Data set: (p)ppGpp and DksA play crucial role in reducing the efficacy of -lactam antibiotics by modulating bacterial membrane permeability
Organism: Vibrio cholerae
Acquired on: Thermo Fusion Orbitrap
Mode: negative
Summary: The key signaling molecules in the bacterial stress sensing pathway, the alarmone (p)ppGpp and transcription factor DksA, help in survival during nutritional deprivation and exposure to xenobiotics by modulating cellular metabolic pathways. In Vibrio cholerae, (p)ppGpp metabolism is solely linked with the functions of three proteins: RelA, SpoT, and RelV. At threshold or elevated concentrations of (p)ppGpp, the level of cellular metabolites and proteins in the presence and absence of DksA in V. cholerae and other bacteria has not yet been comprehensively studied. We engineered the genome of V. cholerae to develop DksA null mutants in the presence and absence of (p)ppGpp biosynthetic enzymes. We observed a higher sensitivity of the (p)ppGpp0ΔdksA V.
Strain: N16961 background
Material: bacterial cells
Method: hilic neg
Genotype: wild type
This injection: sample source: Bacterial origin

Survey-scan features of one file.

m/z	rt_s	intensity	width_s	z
622.750	1200	5.3e3	16	-
296.882	1202	2.1e4	59	-
522.779	1202	7.2e3	59	-
372.831	1202	6.1e3	99	-
272.856	1204	2.0e4	101	-
378.228	1204	1.1e4	69	-
142.996	1204	7.9e3	64	-
542.725	1204	7.5e3	74	-
566.769	1204	5.4e3	30	-
334.838	1205	1.9e4	69	-
408.828	1205	1.2e4	64	-
328.823	1205	1.1e4	78	-
468.792	1205	8.1e3	85	-
542.743	1207	8.9e3	96	-
524.772	1207	7.4e3	59	-
116.080	1207	4.9e3	41	-
236.919	1209	1.6e4	87	-
330.815	1209	1.4e4	90	-
343.000	1209	4.9e3	21	-
506.805	1211	8.8e3	80	-
254.891	1211	7.7e3	59	-
558.691	1211	5.1e3	23	-
408.771	1212	1.4e4	69	-
520.678	1212	7.2e3	101	-
468.727	1212	6.4e3	67	-
426.801	1212	6.1e3	44	-
248.869	1212	4.8e3	34	-
484.701	1214	9.1e3	83	-
92.933	1214	6.9e3	108	-
432.873	1214	6.2e3	97	-
396.839	1214	5.6e3	67	-
326.825	1216	2.4e4	92	-
94.980	1216	1.7e4	158	-
310.851	1216	1.6e4	94	-
348.786	1216	8.3e3	115	-
506.748	1216	7.9e3	57	-
80.917	1216	7.7e3	165	-
420.779	1216	6.6e3	117	-
566.704	1216	6.5e3	69	-
588.751	1216	5.4e3	71	-
270.859	1218	4.2e4	128	-
228.848	1218	3.3e4	87	-
262.846	1218	1.3e4	170	-
346.296	1218	8.5e3	11	-
312.849	1218	8.0e3	50	-
160.968	1218	5.7e3	50	-
160.949	1220	2.2e4	80	-
310.794	1220	1.7e4	73	-
134.944	1220	7.1e3	51	-
336.837	1220	6.1e3	66	-
108.021	1220	5.4e3	66	-
288.804	1221	7.4e3	87	-
508.746	1221	6.2e3	80	-
410.826	1221	6.1e3	30	-
116.972	1223	4.9e4	28	-
93.034	1223	4.8e3	21	-
370.815	1225	1.7e4	87	-
442.768	1225	1.5e4	112	-
424.802	1225	1.2e4	87	-
238.859	1225	8.1e3	74	-
250.809	1225	8.0e3	96	-
460.797	1225	7.7e3	133	-
564.707	1225	6.9e3	82	-
470.790	1225	5.4e3	112	-
298.862	1225	5.0e3	58	-
114.980	1227	4.7e4	89	-
134.926	1227	4.1e4	119	-
400.758	1227	1.2e4	82	-
384.784	1227	9.6e3	73	-
318.864	1227	9.6e3	74	-
580.681	1227	6.2e3	62	-
500.727	1227	4.8e3	37	-
212.874	1228	1.4e4	92	-
136.923	1228	1.3e4	106	-
490.774	1228	8.0e3	78	-
446.745	1228	6.2e3	64	-
582.678	1228	5.1e3	78	-
207.139	1228	4.8e3	16	-
444.766	1230	1.5e4	113	-
508.727	1230	4.9e3	32	-
159.965	1232	2.1e4	108	-
272.838	1232	1.8e4	92	-
372.813	1232	9.9e3	76	-
117.955	1232	9.7e3	110	-
428.792	1232	8.8e3	90	-
392.797	1232	8.7e3	67	-
498.735	1232	6.8e3	96	-
386.724	1234	7.4e3	64	-
484.759	1234	7.2e3	66	-
386.781	1234	6.2e3	112	-
136.941	1234	5.6e3	55	-
580.738	1234	5.1e3	27	-
482.761	1235	7.8e3	94	-
384.727	1235	7.1e3	99	-
466.729	1235	5.7e3	83	-
133.950	1235	4.9e3	74	-
336.818	1235	4.9e3	51	-
344.791	1237	2.9e4	106	-
302.781	1237	1.7e4	99	-
328.817	1237	1.6e4	115	-
220.887	1237	1.1e4	74	-
422.719	1237	1.0e4	80	-
294.820	1237	9.9e3	69	-
274.835	1237	9.8e3	94	-
558.633	1237	8.4e3	83	-
102.064	1237	4.8e3	16	-
348.768	1239	1.0e4	80	-
212.957	1239	8.5e3	71	-
236.861	1241	3.6e4	87	-
116.959	1241	1.3e4	83	-
402.756	1241	1.0e4	82	-
376.713	1241	8.1e3	89	-
482.704	1241	7.2e3	98	-
534.646	1241	5.3e3	34	-
346.789	1243	2.5e4	115	-
286.807	1243	1.2e4	80	-
169.877	1243	1.1e4	16	-
214.871	1243	6.9e3	74	-
127.076	1243	5.6e3	101	-
372.794	1243	5.5e3	64	-
246.814	1244	4.2e4	99	-
230.845	1244	1.4e4	83	-
232.837	1244	1.3e4	112	-
460.656	1244	7.7e3	59	-
444.748	1244	6.4e3	60	-
460.714	1244	5.8e3	87	-
390.294	1244	5.6e3	41	-
592.631	1244	5.5e3	73	-
346.771	1246	1.3e4	90	-
518.698	1246	9.7e3	113	-
502.724	1246	8.8e3	83	-
542.660	1246	6.7e3	83	-
518.681	1246	5.1e3	51	-
306.775	1246	4.9e3	37	-
248.811	1248	2.9e4	115	-
304.773	1248	1.3e4	105	-
520.696	1248	7.1e3	76	-
74.962	1248	5.4e3	34	-
458.716	1248	5.3e3	66	-
90.936	1250	1.8e4	113	-
338.775	1250	1.4e4	119	-
404.747	1250	9.1e3	121	-
436.753	1250	9.1e3	76	-
516.701	1250	7.8e3	124	-
320.804	1250	6.4e3	188	-
476.688	1250	6.4e3	78	-
544.722	1250	6.3e3	74	-
94.925	1251	3.2e4	48	-
230.840	1251	1.9e4	105	-
312.792	1251	9.7e3	69	-
434.755	1251	7.8e3	110	-
572.667	1251	4.8e3	11	-
169.877	1253	8.8e3	9	-
308.768	1253	7.6e3	96	-
474.691	1253	6.7e3	74	-
480.677	1253	6.5e3	55	-
71.014	1253	5.0e3	55	-
420.721	1255	1.9e4	87	-
378.711	1255	8.3e3	85	-
504.722	1255	5.7e3	39	-
496.651	1259	9.4e3	62	-
550.619	1259	6.4e3	82	-
394.737	1259	5.8e3	135	-
362.737	1259	5.4e3	66	-
306.770	1260	1.8e4	83	-
494.654	1260	1.3e4	87	-
238.801	1262	2.2e4	105	-
418.724	1262	1.6e4	108	-
161.945	1262	1.6e4	135	-
394.679	1262	1.5e4	82	-
324.741	1262	1.4e4	105	-
304.778	1262	1.3e4	98	-
169.877	1262	8.8e3	14	-
257.240	1262	5.0e3	66	-
554.610	1264	9.1e3	101	-
496.633	1264	6.6e3	101	-
436.669	1264	5.7e3	46	-
418.781	1266	6.2e3	92	-
498.649	1266	5.1e3	35	-
134.036	1266	5.0e3	51	-
320.747	1267	2.9e4	94	-
398.674	1267	1.3e4	101	-
492.657	1271	7.3e3	106	-
169.877	1273	6.8e3	12	-
452.643	1273	6.5e3	51	-
534.589	1273	6.1e3	12	-
298.157	1273	5.1e3	35	-
380.709	1273	4.9e3	21	-
468.612	1274	9.8e3	73	-
108.021	1274	5.9e3	51	-
572.581	1274	5.5e3	76	-
100.964	1274	5.3e3	46	-
396.677	1276	1.9e4	80	-
470.609	1276	1.7e4	83	-
454.635	1276	1.1e4	92	-
380.703	1276	1.0e4	85	-
478.680	1276	9.1e3	90	-
470.667	1276	7.2e3	101	-
382.700	1276	5.9e3	66	-
398.731	1276	5.8e3	44	-
450.646	1276	5.3e3	21	-
322.744	1278	3.3e4	101	-
402.750	1278	8.7e3	80	-
668.478	1278	7.4e3	71	-
586.530	1278	4.9e3	18	-
576.658	1280	6.1e3	55	-
666.481	1280	5.4e3	32	-
143.915	1280	5.0e3	82	-
568.586	1282	8.0e3	32	-
646.496	1282	5.8e3	59	-
154.947	1285	6.1e3	60	-
82.030	1285	5.1e3	57	-
400.671	1285	5.0e3	83	-
88.004	1285	4.9e3	37	-
336.778	1287	1.0e4	154	-
552.613	1287	9.8e3	71	-
280.888	1287	8.4e3	69	-
570.584	1287	8.2e3	115	-
544.542	1289	1.0e4	83	-
532.563	1289	6.3e3	71	-
458.630	1289	5.5e3	28	-
452.644	1289	5.0e3	12	-
169.877	1292	7.3e3	28	-
157.052	1292	5.7e3	53	-
686.390	1292	5.6e3	9	-
719.487	1294	1.8e4	30	1
296.760	1294	1.2e4	112	-
378.705	1294	6.1e3	82	-
127.001	1296	4.2e4	69	-
472.607	1296	1.8e4	85	-
546.539	1296	1.4e4	51	-
528.568	1296	8.8e3	78	-
474.604	1296	8.1e3	114	-
354.820	1296	7.9e3	57	-
296.919	1296	5.9e3	85	-
660.463	1298	8.0e3	98	-
658.466	1298	6.4e3	105	-
159.992	1298	5.2e3	129	-
144.954	1298	4.8e3	46	-
524.549	1299	7.9e3	64	-
745.503	1299	7.1e3	32	-
72.009	1299	4.8e3	27	-
456.632	1301	1.2e4	80	-
396.734	1301	9.0e3	99	-
606.496	1301	8.8e3	44	-
390.295	1301	6.3e3	50	-
194.906	1301	6.1e3	67	-
207.139	1301	5.8e3	121	-
201.802	1303	1.2e4	60	-
620.472	1303	8.9e3	78	-
340.773	1303	6.3e3	129	-
450.617	1303	5.9e3	74	-
206.879	1303	5.0e3	112	-
374.687	1305	1.2e4	89	-
674.439	1305	5.5e3	32	-
586.529	1305	4.9e3	55	-
588.525	1305	4.8e3	21	-
464.594	1306	1.2e4	82	-
444.625	1306	5.3e3	51	-
128.959	1308	4.2e4	34	-
736.391	1308	5.4e3	18	-
169.877	1312	6.8e3	7	-
85.029	1312	4.8e3	28	-
548.537	1313	7.2e3	105	-
370.852	1313	6.0e3	71	-
199.805	1315	5.3e4	66	-
622.469	1315	6.6e3	87	-
113.024	1315	5.2e3	62	-
132.057	1315	5.0e3	41	-
256.843	1317	7.7e3	85	-
826.297	1319	5.6e3	71	-
594.487	1319	5.3e3	53	-
169.877	1321	7.0e3	23	-
682.425	1322	7.3e3	90	-
330.776	1322	5.9e3	74	-
374.986	1322	5.5e3	18	-
464.587	1324	6.5e3	14	-
674.439	1324	6.4e3	25	-
752.364	1326	7.6e3	57	-
754.361	1326	6.7e3	82	-
768.337	1326	5.2e3	43	-
156.001	1326	5.1e3	18	-
101.981	1328	7.3e3	66	-
193.816	1328	6.9e3	46	-
282.903	1328	5.9e3	74	-
80.917	1328	5.7e3	30	-
459.042	1328	5.3e3	41	-
748.342	1329	6.8e3	12	-
416.847	1329	5.4e3	53	-
435.270	1329	5.4e3	50	-
178.843	1329	5.1e3	35	-
433.649	1331	5.8e3	41	-
334.789	1331	4.9e3	32	-
736.393	1333	6.1e3	32	-
828.294	1335	6.9e3	35	-
155.866	1335	5.0e3	50	-
238.994	1335	4.9e3	25	-
444.625	1335	4.8e3	39	-
123.056	1337	5.4e3	51	-
698.399	1342	7.8e3	96	-
647.441	1345	5.3e3	25	-
744.349	1345	5.1e3	20	-
468.248	1349	5.9e3	35	-
970.139	1349	5.7e3	32	-
267.233	1349	5.0e3	25	-
748.342	1353	5.3e3	18	-
221.971	1353	5.0e3	11	-
992.104	1354	5.0e3	39	-
160.844	1354	5.0e3	16	-
674.440	1354	4.8e3	12	-
344.931	1358	6.3e3	46	-
169.877	1365	6.3e3	21	-
131.071	1367	6.8e3	43	-
645.444	1368	4.9e3	23	-
